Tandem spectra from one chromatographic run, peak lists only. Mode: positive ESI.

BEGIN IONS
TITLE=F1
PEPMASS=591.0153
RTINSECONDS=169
155.9878 69
285.0079 31
287.0031 11
306.9905 999
307.9931 135
308.9877 309
309.9901 34
322.9573 14
325.0014 31
326.9986 12
358.9797 21
360.9773 11
376.9910 19
END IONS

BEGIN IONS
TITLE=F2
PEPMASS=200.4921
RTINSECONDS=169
74.8974 127
91.0226 76
92.0200 161
93.0279 102
97.0450 52
98.9560 60
104.9497 52
107.0315 241
108.0163 487
110.0304 55
139.9897 68
140.9354 50
155.9893 396
157.0016 52
158.9480 56
167.9404 287
169.9382 93
176.9578 85
185.9548 999
187.9527 127
END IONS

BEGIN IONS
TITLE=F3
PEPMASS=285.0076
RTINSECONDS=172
65.0043 58
80.0191 21
84.9289 22
92.0190 658
93.0220 45
108.0159 999
109.0186 37
110.0337 51
116.0436 28
120.0308 25
129.9912 76
131.9886 20
155.9883 705
156.9929 31
199.1095 12
280.9218 12
283.1041 14
END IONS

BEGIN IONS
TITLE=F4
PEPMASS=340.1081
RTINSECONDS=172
110.9860 21
182.0387 157
183.0452 27
186.0353 48
194.9475 20
210.0376 218
211.0423 28
236.0590 19
254.0303 128
255.0292 34
281.9874 22
282.0631 999
283.0666 103
312.0772 28
340.1062 192
END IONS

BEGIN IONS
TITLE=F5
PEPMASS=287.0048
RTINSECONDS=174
65.0044 47
72.0395 46
92.0192 900
93.0218 105
93.0443 44
108.0158 789
110.0337 104
116.0433 56
129.9908 156
130.9852 46
131.9874 91
155.9877 999
156.9949 90
157.9825 65
166.9554 47
178.1097 63
179.1179 59
243.0789 45
END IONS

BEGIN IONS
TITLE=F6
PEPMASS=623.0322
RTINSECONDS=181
269.9236 39
289.9305 48
290.9136 50
329.9486 38
331.9425 108
351.9519 95
353.9450 47
393.9636 186
395.9617 43
413.9696 121
415.9644 139
455.9825 178
457.9798 54
475.9893 203
477.9852 320
478.9861 63
540.0042 856
541.0048 85
558.0151 320
623.0316 999
END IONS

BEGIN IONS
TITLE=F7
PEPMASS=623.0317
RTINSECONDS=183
289.9291 51
290.9152 41
331.9430 90
333.9398 38
351.9517 74
393.9618 181
413.9697 123
415.9644 119
455.9824 148
457.9758 41
475.9890 194
477.9857 281
478.9839 46
540.0039 827
541.0071 75
558.0139 287
623.0319 999
END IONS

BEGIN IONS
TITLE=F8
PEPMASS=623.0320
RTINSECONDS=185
269.9237 48
287.9351 42
289.9306 61
331.9436 103
351.9511 89
373.9579 41
393.9637 198
413.9716 119
415.9677 115
455.9841 203
457.9767 67
475.9901 187
477.9851 293
540.0034 881
541.0074 94
558.0164 300
623.0325 999
END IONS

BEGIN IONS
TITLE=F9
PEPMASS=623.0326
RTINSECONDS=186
289.9312 55
291.9271 37
331.9441 100
351.9511 72
373.9568 38
393.9637 188
413.9700 105
415.9662 121
455.9825 179
457.9779 47
475.9896 177
477.9841 312
478.9846 46
540.0037 866
541.0060 73
558.0140 243
559.0193 35
623.0311 999
END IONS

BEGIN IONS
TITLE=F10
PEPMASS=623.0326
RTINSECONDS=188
125.9655 36
269.9234 36
289.9302 50
290.9155 36
331.9430 82
351.9519 56
391.9684 37
393.9636 176
395.9573 42
413.9702 96
415.9666 103
455.9829 161
457.9798 49
475.9909 208
477.9845 337
540.0042 826
541.0076 95
558.0155 223
623.0323 999
END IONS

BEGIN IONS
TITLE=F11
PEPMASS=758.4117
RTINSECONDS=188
70.0308 84
134.9809 19
140.0443 15
169.0767 15
171.0880 18
199.0890 62
217.1162 166
218.1163 18
227.0855 275
228.0888 26
229.1039 36
245.1134 189
246.1123 30
247.1110 41
268.1523 126
316.1623 14
326.1641 43
327.1611 21
344.1724 999
345.1775 133
346.1748 30
374.1634 14
387.2362 38
415.2253 61
471.2248 35
491.2470 80
492.2584 27
588.2435 14
588.3002 227
589.3048 128
590.3028 27
659.3400 36
660.3493 16
758.4086 99
END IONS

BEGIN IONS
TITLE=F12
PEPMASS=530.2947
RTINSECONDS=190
70.0310 70
120.0540 43
127.0598 277
128.0648 13
134.9754 11
155.0584 400
156.0625 21
173.1094 11
176.0503 11
183.1314 42
186.1055 14
217.1160 24
229.1379 999
230.1392 129
231.1520 13
245.1075 18
274.1424 31
284.1255 84
302.1368 57
303.1389 13
371.1990 16
376.2132 34
377.2161 15
399.1949 16
END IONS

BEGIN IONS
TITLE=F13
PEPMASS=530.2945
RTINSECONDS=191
70.0314 201
120.0538 61
125.0368 45
127.0604 358
132.0780 58
155.0593 678
156.0590 70
183.1303 58
217.1197 79
229.1366 999
230.1380 121
267.1032 56
284.1248 78
300.8705 40
302.1377 65
371.1946 43
377.2241 40
END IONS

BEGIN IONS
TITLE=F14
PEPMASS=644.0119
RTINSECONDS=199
333.0514 999
334.0567 171
335.0489 54
355.0354 46
368.1014 41
602.0238 44
644.0109 236
END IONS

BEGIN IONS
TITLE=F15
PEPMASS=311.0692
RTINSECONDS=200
92.0190 168
93.0233 13
108.0160 268
109.0193 18
110.0326 12
125.0320 17
127.0242 36
141.0284 31
154.0380 89
155.0452 70
155.9883 438
156.0537 999
156.9911 26
157.0565 62
157.9839 15
173.0370 69
218.0052 114
230.0629 47
236.0173 13
245.0876 151
246.0907 20
311.0692 271
END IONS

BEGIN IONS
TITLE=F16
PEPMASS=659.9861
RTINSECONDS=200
155.9915 57
311.0698 227
312.0681 57
333.0540 597
334.0540 73
335.0563 54
347.1769 63
347.2087 71
348.0782 75
348.2033 63
349.0237 373
349.1544 109
349.2245 106
350.0298 161
350.2199 71
351.1703 146
353.1460 66
353.1808 81
355.0367 999
356.0349 78
367.0263 185
385.0402 194
520.0412 61
END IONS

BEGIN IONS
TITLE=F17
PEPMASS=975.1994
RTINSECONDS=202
311.0719 13
333.0542 172
334.0558 22
335.0463 16
355.0357 999
356.0371 165
357.0358 63
373.0508 12
687.1010 12
END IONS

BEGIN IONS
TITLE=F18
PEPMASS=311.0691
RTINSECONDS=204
84.9302 13
92.0189 223
93.0243 20
98.9596 11
99.0151 12
105.0403 12
108.0162 443
109.0203 24
109.0712 11
124.0244 14
125.0333 36
126.0396 17
127.0226 19
140.0213 11
141.0283 30
154.0379 103
155.0481 35
155.9884 330
156.0535 999
156.9899 35
157.0573 63
157.9855 16
163.0878 11
172.0302 11
173.0352 91
192.8951 12
210.0348 12
210.0768 13
218.0065 93
230.0643 24
231.0728 10
238.0716 29
245.0895 125
249.0921 11
282.0624 15
311.0691 141
END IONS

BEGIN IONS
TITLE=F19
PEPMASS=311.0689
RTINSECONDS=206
91.0228 29
92.0192 252
108.0165 256
110.0310 54
124.0250 38
134.9780 28
141.0308 27
142.9117 30
154.0389 45
155.0450 61
155.9877 294
156.0541 999
157.0567 77
173.0374 74
183.0431 35
218.0041 115
230.0619 45
238.0667 68
245.0883 77
270.9053 29
282.0610 26
309.1640 26
311.0686 202
END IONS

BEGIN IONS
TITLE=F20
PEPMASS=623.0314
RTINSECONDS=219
125.9652 42
289.9310 51
329.9476 38
331.9436 100
351.9485 57
373.9553 38
391.9651 41
393.9630 166
395.9599 38
413.9712 108
415.9663 108
455.9817 152
457.9810 45
475.9896 176
477.9848 342
540.0035 756
541.0076 85
558.0173 218
623.0317 999
END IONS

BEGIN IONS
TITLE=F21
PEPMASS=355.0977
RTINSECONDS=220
92.0198 162
108.0163 96
111.0278 96
128.0200 57
130.0373 47
145.0494 72
151.0143 66
155.9888 105
159.0566 57
161.0468 55
167.0077 160
168.0559 169
171.0349 59
173.0371 49
174.0822 45
185.0538 56
186.0442 151
187.0507 139
189.0219 53
200.0638 168
216.0854 89
227.0791 77
229.0562 182
242.0748 201
243.0707 506
244.0790 352
248.0146 60
256.0829 55
257.0901 197
259.1039 786
260.1070 112
305.0595 999
306.0618 72
307.0506 51
END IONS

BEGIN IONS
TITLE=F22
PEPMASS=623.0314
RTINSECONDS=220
269.9229 45
289.9297 62
290.9147 37
291.9281 40
331.9430 113
351.9504 59
353.9487 38
373.9572 37
393.9624 192
395.9576 49
413.9698 147
415.9670 141
455.9830 171
457.9788 58
475.9908 170
477.9847 300
540.0038 874
541.0044 117
558.0153 279
623.0320 999
END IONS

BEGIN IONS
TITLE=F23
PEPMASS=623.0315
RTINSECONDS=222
269.9240 40
289.9317 66
290.9142 37
331.9435 97
351.9500 69
353.9449 46
393.9636 196
413.9710 120
415.9663 105
455.9840 181
457.9781 40
475.9900 177
477.9839 310
478.9818 37
540.0040 826
541.0069 107
558.0154 239
623.0305 999
END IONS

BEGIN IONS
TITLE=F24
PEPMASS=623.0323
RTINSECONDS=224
269.9240 62
287.9346 40
289.9305 56
290.9124 45
331.9438 108
351.9501 58
373.9578 48
393.9629 213
395.9602 41
413.9684 130
415.9665 126
455.9818 129
457.9802 68
475.9889 222
477.9846 368
540.0040 865
541.0066 100
558.0145 323
623.0316 999
END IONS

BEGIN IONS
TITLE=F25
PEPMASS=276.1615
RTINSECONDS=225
91.0231 86
92.0267 13
103.0238 17
105.0413 131
115.0261 32
117.0429 202
128.0350 15
129.0443 81
141.0450 35
153.0472 17
154.0540 14
155.0617 212
156.0654 14
178.0564 140
179.0641 193
180.0698 16
189.0549 20
190.0561 25
191.0653 581
192.0709 125
193.0811 102
202.0574 13
203.0667 110
204.0740 134
205.0825 342
206.0872 45
207.0985 52
215.0700 33
216.0760 66
217.0831 32
218.0908 399
219.0963 58
229.0822 14
231.1018 29
233.1156 999
234.1204 98
END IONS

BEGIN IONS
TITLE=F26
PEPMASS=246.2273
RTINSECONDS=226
70.0317 63
79.0209 31
86.0306 37
88.0445 132
95.0544 56
100.0471 32
106.0589 105
107.0590 45
111.0546 27
163.1239 30
180.1521 81
202.1965 34
228.2141 237
230.9747 30
244.1974 31
246.2265 999
END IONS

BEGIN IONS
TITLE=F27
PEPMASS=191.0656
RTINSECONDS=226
115.0260 24
152.0373 19
163.0320 5
164.0416 5
165.0477 269
166.0515 22
176.0415 13
178.0571 56
188.0397 6
189.0496 507
191.0655 999
END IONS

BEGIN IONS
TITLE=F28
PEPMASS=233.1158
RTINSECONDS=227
91.0235 475
92.0273 33
103.0258 54
105.0413 326
106.0446 22
115.0264 136
117.0424 318
118.0469 26
128.0363 49
129.0438 142
141.0452 106
153.0464 55
154.0538 39
155.0372 33
155.0627 250
156.0655 32
165.0484 39
178.0567 278
179.0631 112
189.0497 68
190.0581 164
191.0656 739
192.0717 204
193.0775 41
202.0582 127
203.0664 894
204.0737 669
205.0817 531
206.0851 86
215.0675 61
216.0755 79
217.0833 432
218.0909 999
219.0953 138
231.1006 55
233.1160 656
END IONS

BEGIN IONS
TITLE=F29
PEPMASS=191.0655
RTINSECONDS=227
91.0236 13
115.0266 46
141.0456 5
152.0394 25
164.0383 5
165.0477 254
166.0508 33
176.0384 9
178.0566 51
188.0412 5
189.0497 427
191.0653 999
END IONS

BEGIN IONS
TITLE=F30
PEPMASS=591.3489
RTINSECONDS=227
91.0244 20
105.0428 30
117.0430 23
191.0635 17
233.1158 126
234.1179 30
278.1771 999
279.1799 220
280.1833 20
350.0892 13
END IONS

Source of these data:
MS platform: impact HD
Run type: pooled QC
Project: Mount Pisgah Mushrooms 2019 Samples
